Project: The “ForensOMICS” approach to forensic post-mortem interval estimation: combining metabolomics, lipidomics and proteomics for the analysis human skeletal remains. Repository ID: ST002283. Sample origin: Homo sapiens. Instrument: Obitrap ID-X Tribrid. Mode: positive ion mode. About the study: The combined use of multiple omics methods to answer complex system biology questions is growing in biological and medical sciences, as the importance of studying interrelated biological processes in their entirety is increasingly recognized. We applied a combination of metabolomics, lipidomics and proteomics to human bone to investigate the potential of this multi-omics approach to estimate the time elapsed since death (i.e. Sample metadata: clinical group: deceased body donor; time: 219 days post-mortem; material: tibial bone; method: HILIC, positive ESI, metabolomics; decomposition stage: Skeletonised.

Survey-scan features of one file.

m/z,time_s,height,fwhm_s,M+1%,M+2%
339.1266,610,1.1e5,3,-,-
265.0098,610,4.7e4,5,-,-
438.0431,610,4.7e4,3,-,-
383.0910,610,3.8e4,3,-,-
370.0563,610,3.8e4,2,-,-
217.1287,610,3.6e4,4,-,-
282.9823,610,3.2e4,4,-,-
197.0315,611,1.8e5,3,-,-
113.0704,611,1.6e5,4,-,-
160.0728,611,1.5e5,4,-,-
571.9285,611,1.5e5,6,-,-
645.9653,611,1.1e5,9,-,-
557.4111,611,1.0e5,10,-,-
616.4563,611,9.0e4,9,-,-
347.9618,611,9.0e4,5,-,-
731.4558,611,8.1e4,3,-,-
460.3105,611,7.6e4,26,-,-
563.4009,611,7.2e4,5,-,-
665.4169,611,7.1e4,5,-,-
451.0777,611,6.9e4,5,-,-
243.0279,611,6.7e4,5,-,-
621.3906,611,6.6e4,6,-,-
643.4039,611,6.4e4,8,-,-
687.4299,611,5.9e4,18,-,-
173.4613,611,5.6e4,4,-,-
261.1298,611,5.2e4,4,-,-
349.1822,611,5.2e4,5,-,-
992.7418,611,5.1e4,8,-,-
756.5315,611,5.1e4,6,-,-
160.0829,611,5.0e4,5,-,-
393.2088,611,4.9e4,5,-,-
695.5080,611,4.7e4,6,-,-
534.0503,611,4.6e4,10,-,-
797.4943,611,4.6e4,3,-,-
778.0431,611,4.6e4,19,-,-
799.5550,611,4.6e4,8,-,-
880.1104,611,4.3e4,3,-,-
728.5857,611,4.3e4,6,-,-
478.9734,611,4.3e4,12,-,-
519.0410,611,4.2e4,7,-,-
437.2345,611,4.2e4,5,-,-
705.0095,611,4.1e4,9,-,-
682.9973,611,4.1e4,2,-,-
611.3859,611,3.8e4,7,-,-
539.3821,611,3.8e4,7,-,-
592.4175,611,3.8e4,16,-,-
651.4533,611,3.8e4,6,-,-
821.5675,611,3.7e4,9,-,-
311.0152,611,3.7e4,4,-,-
772.6120,611,3.6e4,9,-,-
159.6460,611,3.6e4,3,-,-
651.4824,611,3.4e4,6,68,-
905.6929,611,3.2e4,17,-,-
420.4039,611,3.1e4,29,-,-
858.5986,611,2.9e4,9,-,-
496.4193,611,2.9e4,8,-,-
392.7480,611,2.9e4,12,-,-
159.6423,612,3.6e4,4,-,-
158.5126,612,3.3e4,3,-,-
175.1071,614,8.0e4,5,-,-
301.1496,614,7.3e4,4,-,-
271.1391,616,1.8e5,3,11,-
158.9635,616,6.6e4,32,-,-
216.9219,618,4.9e4,22,-,-
712.0041,624,1.0e5,16,-,-
748.5336,624,9.0e4,3,-,-
191.4657,624,6.2e4,5,-,-
173.4607,624,6.1e4,3,-,-
643.9051,624,3.9e4,8,-,-
836.5860,624,3.4e4,6,-,-
592.3880,624,3.1e4,6,-,-
880.6114,624,3.0e4,3,-,-
653.4120,624,3.0e4,10,-,-
212.1385,626,1.0e5,5,-,-
563.0666,627,4.8e4,12,128,-
548.7259,627,4.4e4,6,-,-
168.1488,627,3.4e4,4,-,-
125.9857,628,2.2e5,25,-,-
356.9084,628,6.5e4,26,-,-
537.6745,628,5.2e4,2,-,-
164.9199,628,4.9e4,52,-,-
792.5603,628,4.8e4,11,-,-
814.5728,628,4.5e4,5,-,-
152.9465,628,4.4e4,58,-,-
624.4537,628,4.4e4,9,-,-
740.4613,628,4.3e4,96,-,-
511.3255,628,3.8e4,6,-,-
528.4049,628,3.6e4,3,-,-
629.4683,628,3.5e4,13,-,-
555.3515,628,3.4e4,3,-,-
568.7330,628,3.3e4,3,-,-
146.0998,628,3.1e4,2,-,-
553.0190,628,2.9e4,5,-,-
226.9506,628,2.0e5,27,-,-
288.9209,628,1.8e5,54,7,-
294.9378,628,4.2e4,26,-,-
353.8681,629,3.3e4,17,-,-
567.3598,630,2.9e4,27,-,-
424.8959,631,4.8e4,22,-,-
365.1049,633,1.0e5,4,-,-
